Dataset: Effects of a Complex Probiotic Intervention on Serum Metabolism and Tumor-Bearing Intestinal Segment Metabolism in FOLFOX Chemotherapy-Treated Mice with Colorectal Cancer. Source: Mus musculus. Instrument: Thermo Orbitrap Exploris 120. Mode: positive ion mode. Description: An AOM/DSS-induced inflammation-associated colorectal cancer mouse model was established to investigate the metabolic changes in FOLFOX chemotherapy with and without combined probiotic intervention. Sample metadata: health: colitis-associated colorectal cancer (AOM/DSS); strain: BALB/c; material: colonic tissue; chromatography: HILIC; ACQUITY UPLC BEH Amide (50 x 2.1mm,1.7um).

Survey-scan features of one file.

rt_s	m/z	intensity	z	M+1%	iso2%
173	201.160	2.7e5	-	-	-
173	237.181	3.0e6	1	14	-
173	371.229	1.9e6	1	21	-
173	352.124	1.6e6	1	14	-
173	124.024	1.3e6	-	-	-
173	278.117	1.1e6	-	-	-
173	334.113	7.4e5	-	-	-
173	162.149	4.2e5	-	-	-
173	233.113	4.1e5	-	-	-
173	207.028	3.4e5	-	-	-
173	374.106	2.9e5	-	-	-
173	795.057	2.8e5	-	-	-
173	291.017	2.8e5	-	-	-
174	137.071	4.0e6	1	9	-
174	101.107	1.6e6	-	-	-
174	223.031	8.0e5	-	-	-
174	200.023	5.4e5	-	-	-
174	435.978	3.1e5	-	-	-
174	256.133	2.9e5	-	-	-
174	420.000	2.8e5	-	-	-
175	165.055	3.9e6	-	-	-
175	557.125	1.8e6	-	-	-
175	329.065	1.2e6	-	-	-
175	147.044	1.1e6	-	-	-
175	232.154	1.1e6	-	-	-
175	136.076	1.0e6	-	-	-
175	310.140	7.5e5	-	-	-
175	316.187	7.4e5	-	-	-
175	682.140	7.1e5	-	-	-
175	307.096	6.7e5	-	-	-
175	454.080	6.6e5	-	-	-
175	425.251	5.2e5	-	-	-
175	162.113	4.1e5	-	-	-
175	106.086	3.7e5	-	-	-
175	272.161	3.6e5	-	-	-
175	420.018	3.5e5	-	-	-
175	274.187	3.3e5	-	-	-
175	310.965	2.7e5	-	-	-
175	299.119	2.3e6	-	-	-
175	121.099	1.5e6	-	-	-
